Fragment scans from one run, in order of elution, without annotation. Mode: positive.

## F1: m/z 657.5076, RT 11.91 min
> m/z=152.1562 rel=70
> m/z=157.0453 rel=97
> m/z=247.2460 rel=69
> m/z=263.2256 rel=92
> m/z=273.8780 rel=79
> m/z=301.2057 rel=114
> m/z=319.2234 rel=67
> m/z=320.2278 rel=90
> m/z=324.2638 rel=69
> m/z=340.2851 rel=90
> m/z=346.3053 rel=82
> m/z=375.2446 rel=87
> m/z=402.2595 rel=94
> m/z=413.9497 rel=96
> m/z=426.7555 rel=72
> m/z=498.3770 rel=97
> m/z=529.3505 rel=79
> m/z=561.3800 rel=96
> m/z=582.0416 rel=74
> m/z=587.3292 rel=77
> m/z=588.5294 rel=77
> m/z=598.5645 rel=90
> m/z=639.4523 rel=79
> m/z=640.4128 rel=101
> m/z=646.7622 rel=72
> m/z=655.4210 rel=80
> m/z=655.5087 rel=77
> m/z=657.5052 rel=999

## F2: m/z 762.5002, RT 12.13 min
> m/z=101.0670 rel=176
> m/z=164.1107 rel=136
> m/z=167.9738 rel=153
> m/z=181.0738 rel=153
> m/z=184.0712 rel=352
> m/z=184.0957 rel=156
> m/z=197.0844 rel=230
> m/z=214.9413 rel=131
> m/z=223.0606 rel=142
> m/z=261.2258 rel=167
> m/z=261.2515 rel=204
> m/z=267.1582 rel=133
> m/z=327.2225 rel=148
> m/z=329.7595 rel=142
> m/z=372.2356 rel=167
> m/z=441.2322 rel=139
> m/z=458.2636 rel=145
> m/z=604.5649 rel=148
> m/z=624.4834 rel=187
> m/z=719.4758 rel=150
> m/z=721.5302 rel=185
> m/z=722.6199 rel=156
> m/z=758.6705 rel=142
> m/z=759.2181 rel=236
> m/z=759.3879 rel=128
> m/z=759.7769 rel=136
> m/z=760.4943 rel=179
> m/z=762.5002 rel=999

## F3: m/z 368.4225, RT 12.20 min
> m/z=109.0764 rel=179
> m/z=119.0705 rel=107
> m/z=121.0965 rel=153
> m/z=133.0994 rel=100
> m/z=135.1138 rel=98
> m/z=147.0088 rel=91
> m/z=186.0050 rel=145
> m/z=186.9090 rel=62
> m/z=189.1087 rel=98
> m/z=202.2097 rel=91
> m/z=213.1140 rel=219
> m/z=215.1804 rel=93
> m/z=227.0812 rel=126
> m/z=228.1457 rel=86
> m/z=257.1262 rel=138
> m/z=258.1473 rel=119
> m/z=264.2646 rel=95
> m/z=272.1266 rel=155
> m/z=298.2966 rel=86
> m/z=309.1750 rel=60
> m/z=313.1728 rel=114
> m/z=324.3257 rel=308
> m/z=324.3812 rel=138
> m/z=325.3415 rel=50
> m/z=366.4210 rel=102
> m/z=368.4233 rel=999

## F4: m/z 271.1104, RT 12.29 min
> m/z=81.0702 rel=91
> m/z=128.0531 rel=97
> m/z=144.0577 rel=97
> m/z=145.1047 rel=105
> m/z=146.0530 rel=264
> m/z=147.0649 rel=336
> m/z=148.0361 rel=107
> m/z=148.0791 rel=188
> m/z=157.0535 rel=90
> m/z=159.0664 rel=207
> m/z=170.0553 rel=93
> m/z=172.0820 rel=164
> m/z=175.0579 rel=999
> m/z=187.0497 rel=178
> m/z=188.0668 rel=176
> m/z=189.0715 rel=114
> m/z=196.0533 rel=110
> m/z=197.0762 rel=95
> m/z=198.0989 rel=112
> m/z=199.1327 rel=95
> m/z=202.0775 rel=122
> m/z=214.0252 rel=110
> m/z=215.0764 rel=91
> m/z=216.0746 rel=105
> m/z=230.1362 rel=160
> m/z=230.1779 rel=104
> m/z=231.1404 rel=283
> m/z=269.1808 rel=122

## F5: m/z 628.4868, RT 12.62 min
> m/z=81.0657 rel=148
> m/z=111.1103 rel=124
> m/z=143.0848 rel=112
> m/z=158.9592 rel=118
> m/z=162.0571 rel=106
> m/z=162.9948 rel=150
> m/z=163.0760 rel=100
> m/z=184.8925 rel=102
> m/z=189.1690 rel=122
> m/z=208.7927 rel=114
> m/z=213.0106 rel=126
> m/z=218.9251 rel=171
> m/z=226.9553 rel=118
> m/z=273.0262 rel=106
> m/z=288.0888 rel=108
> m/z=316.1210 rel=120
> m/z=336.8040 rel=97
> m/z=356.2864 rel=100
> m/z=378.0479 rel=122
> m/z=381.4086 rel=124
> m/z=426.2252 rel=100
> m/z=560.4972 rel=999
> m/z=560.8705 rel=104
> m/z=561.4308 rel=138
> m/z=561.5043 rel=510
> m/z=561.5957 rel=112
> m/z=561.6486 rel=97
> m/z=626.5472 rel=116

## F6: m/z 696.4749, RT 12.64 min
> m/z=87.0393 rel=84
> m/z=99.0391 rel=65
> m/z=205.1092 rel=85
> m/z=222.0910 rel=92
> m/z=232.8935 rel=69
> m/z=236.8909 rel=56
> m/z=289.1560 rel=57
> m/z=324.2489 rel=79
> m/z=336.9792 rel=79
> m/z=352.9732 rel=65
> m/z=369.3502 rel=79
> m/z=506.5396 rel=79
> m/z=557.0259 rel=89
> m/z=559.2473 rel=67
> m/z=559.2802 rel=65
> m/z=560.2397 rel=59
> m/z=560.4991 rel=999
> m/z=560.6161 rel=59
> m/z=561.5018 rel=328
> m/z=561.5695 rel=92
> m/z=562.5092 rel=82
> m/z=563.5194 rel=90
> m/z=571.3946 rel=72
> m/z=597.4647 rel=57
> m/z=633.0178 rel=62
> m/z=654.2599 rel=57
> m/z=693.5017 rel=65
> m/z=694.6216 rel=104

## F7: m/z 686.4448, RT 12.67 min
> m/z=87.0374 rel=87
> m/z=104.0489 rel=97
> m/z=120.9653 rel=105
> m/z=124.0989 rel=117
> m/z=133.0857 rel=120
> m/z=150.0227 rel=94
> m/z=233.0361 rel=107
> m/z=265.2707 rel=94
> m/z=336.3583 rel=78
> m/z=380.0663 rel=105
> m/z=388.2995 rel=104
> m/z=450.4375 rel=107
> m/z=453.3915 rel=79
> m/z=453.7090 rel=84
> m/z=453.8657 rel=113
> m/z=542.5314 rel=78
> m/z=545.4415 rel=79
> m/z=554.5981 rel=97
> m/z=559.8209 rel=151
> m/z=560.4969 rel=999
> m/z=561.5054 rel=306
> m/z=562.5054 rel=168
> m/z=575.5087 rel=91
> m/z=643.3478 rel=102
> m/z=683.5021 rel=81
> m/z=683.5709 rel=107
> m/z=683.6789 rel=102
> m/z=684.6721 rel=146

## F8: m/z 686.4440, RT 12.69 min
> m/z=85.1063 rel=102
> m/z=149.0866 rel=71
> m/z=229.1406 rel=97
> m/z=264.2677 rel=101
> m/z=295.2931 rel=71
> m/z=313.7042 rel=80
> m/z=321.1383 rel=104
> m/z=347.2521 rel=111
> m/z=416.2573 rel=87
> m/z=440.5184 rel=118
> m/z=453.4801 rel=85
> m/z=468.2199 rel=111
> m/z=483.4359 rel=90
> m/z=560.0840 rel=78
> m/z=560.5009 rel=999
> m/z=560.5690 rel=191
> m/z=560.5905 rel=78
> m/z=561.5037 rel=342
> m/z=562.5032 rel=219
> m/z=563.9579 rel=87
> m/z=585.9121 rel=73
> m/z=607.9521 rel=80
> m/z=620.5056 rel=82
> m/z=640.4464 rel=85
> m/z=683.5953 rel=80
> m/z=684.3387 rel=75
> m/z=684.6040 rel=111
> m/z=684.7133 rel=78

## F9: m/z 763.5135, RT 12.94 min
> m/z=101.0673 rel=999
> m/z=102.0617 rel=88
> m/z=102.0785 rel=91
> m/z=103.0737 rel=84
> m/z=105.0653 rel=75
> m/z=128.1442 rel=66
> m/z=151.0739 rel=93
> m/z=158.9591 rel=89
> m/z=170.0257 rel=75
> m/z=184.0711 rel=211
> m/z=198.8681 rel=68
> m/z=204.0797 rel=92
> m/z=206.8810 rel=74
> m/z=226.9476 rel=100
> m/z=244.1480 rel=77
> m/z=301.2084 rel=121
> m/z=301.2671 rel=74
> m/z=354.9028 rel=89
> m/z=442.2434 rel=69
> m/z=480.2514 rel=89
> m/z=484.2624 rel=83
> m/z=489.4914 rel=77
> m/z=499.4282 rel=68
> m/z=505.3633 rel=70
> m/z=603.5275 rel=68
> m/z=633.5526 rel=98
> m/z=760.5175 rel=162
> m/z=761.4860 rel=121

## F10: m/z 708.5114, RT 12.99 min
> m/z=148.9339 rel=105
> m/z=184.0696 rel=186
> m/z=186.0691 rel=99
> m/z=208.1843 rel=89
> m/z=247.2020 rel=91
> m/z=369.0939 rel=106
> m/z=373.9372 rel=113
> m/z=379.0287 rel=89
> m/z=439.1995 rel=113
> m/z=495.2622 rel=407
> m/z=496.2656 rel=196
> m/z=510.5532 rel=91
> m/z=551.3245 rel=999
> m/z=551.5223 rel=110
> m/z=552.3278 rel=412
> m/z=553.3463 rel=132
> m/z=565.5212 rel=95
> m/z=567.5239 rel=105
> m/z=607.3911 rel=432
> m/z=608.3896 rel=254
> m/z=609.3987 rel=102
> m/z=637.0508 rel=111
> m/z=639.4843 rel=100
> m/z=656.1787 rel=110
> m/z=663.4520 rel=579
> m/z=664.4535 rel=401
> m/z=665.4666 rel=272
> m/z=708.5075 rel=108

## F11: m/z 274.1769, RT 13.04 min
> m/z=80.0572 rel=129
> m/z=93.0523 rel=119
> m/z=108.0591 rel=100
> m/z=119.0680 rel=129
> m/z=133.0486 rel=94
> m/z=138.0641 rel=58
> m/z=141.0631 rel=121
> m/z=143.8726 rel=104
> m/z=145.0721 rel=125
> m/z=146.0602 rel=139
> m/z=147.0637 rel=139
> m/z=148.0800 rel=100
> m/z=175.0618 rel=562
> m/z=176.0586 rel=75
> m/z=188.0678 rel=194
> m/z=189.0672 rel=102
> m/z=190.0869 rel=127
> m/z=201.1420 rel=92
> m/z=202.0723 rel=146
> m/z=213.1085 rel=100
> m/z=214.0906 rel=129
> m/z=226.1257 rel=117
> m/z=229.1310 rel=108
> m/z=230.1356 rel=277
> m/z=231.1456 rel=104
> m/z=232.0986 rel=167
> m/z=272.1620 rel=85
> m/z=274.1746 rel=999

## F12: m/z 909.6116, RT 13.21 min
> m/z=79.9614 rel=38
> m/z=86.0923 rel=35
> m/z=124.0828 rel=451
> m/z=156.0103 rel=36
> m/z=158.9541 rel=37
> m/z=164.0038 rel=39
> m/z=165.1106 rel=56
> m/z=184.0652 rel=35
> m/z=206.1398 rel=69
> m/z=226.9513 rel=57
> m/z=239.1203 rel=39
> m/z=244.1547 rel=37
> m/z=246.1712 rel=39
> m/z=247.1633 rel=999
> m/z=248.1656 rel=156
> m/z=250.1559 rel=46
> m/z=283.0161 rel=51
> m/z=286.9843 rel=64
> m/z=305.9814 rel=51
> m/z=306.0128 rel=40
> m/z=397.8331 rel=35
> m/z=556.8800 rel=37
> m/z=599.4874 rel=49
> m/z=726.5474 rel=52
> m/z=742.5286 rel=45
> m/z=762.4943 rel=61
> m/z=776.8365 rel=38
> m/z=852.6534 rel=38

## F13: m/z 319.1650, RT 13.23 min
> m/z=54.0645 rel=81
> m/z=107.0555 rel=74
> m/z=124.0881 rel=71
> m/z=135.0863 rel=87
> m/z=158.9594 rel=81
> m/z=173.1038 rel=76
> m/z=199.1223 rel=81
> m/z=203.0983 rel=85
> m/z=212.1052 rel=72
> m/z=213.1086 rel=328
> m/z=213.1763 rel=74
> m/z=215.0909 rel=115
> m/z=221.0783 rel=68
> m/z=226.7460 rel=104
> m/z=237.1122 rel=215
> m/z=238.1085 rel=111
> m/z=243.1308 rel=89
> m/z=247.1272 rel=73
> m/z=258.1331 rel=99
> m/z=260.1564 rel=77
> m/z=261.1231 rel=74
> m/z=263.1094 rel=80
> m/z=275.1559 rel=85
> m/z=276.1791 rel=102
> m/z=278.1372 rel=110
> m/z=279.1472 rel=74
> m/z=281.1469 rel=78
> m/z=319.1656 rel=999

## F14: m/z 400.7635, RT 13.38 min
> m/z=49.0008 rel=173
> m/z=79.0467 rel=255
> m/z=86.0940 rel=189
> m/z=93.0649 rel=198
> m/z=95.0809 rel=138
> m/z=104.1057 rel=140
> m/z=115.9544 rel=132
> m/z=184.0689 rel=999
> m/z=195.9437 rel=162
> m/z=217.9626 rel=140
> m/z=222.0432 rel=145
> m/z=225.0991 rel=147
> m/z=237.9902 rel=439
> m/z=238.9991 rel=138
> m/z=255.9974 rel=191
> m/z=257.0274 rel=176
> m/z=264.2650 rel=134
> m/z=265.1267 rel=149
> m/z=283.2669 rel=180
> m/z=293.1585 rel=171
> m/z=295.1428 rel=149
> m/z=299.9194 rel=140
> m/z=325.1443 rel=149
> m/z=342.2066 rel=272
> m/z=347.1818 rel=136
> m/z=363.3489 rel=136
> m/z=370.2585 rel=171
> m/z=379.2527 rel=182

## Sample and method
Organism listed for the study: Homo sapiens
Acquired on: maXis
Preparation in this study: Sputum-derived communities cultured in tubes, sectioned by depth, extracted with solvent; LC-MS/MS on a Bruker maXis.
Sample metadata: material: sputum culture section; treatment: untreated
Data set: 3D WinCF Tubes
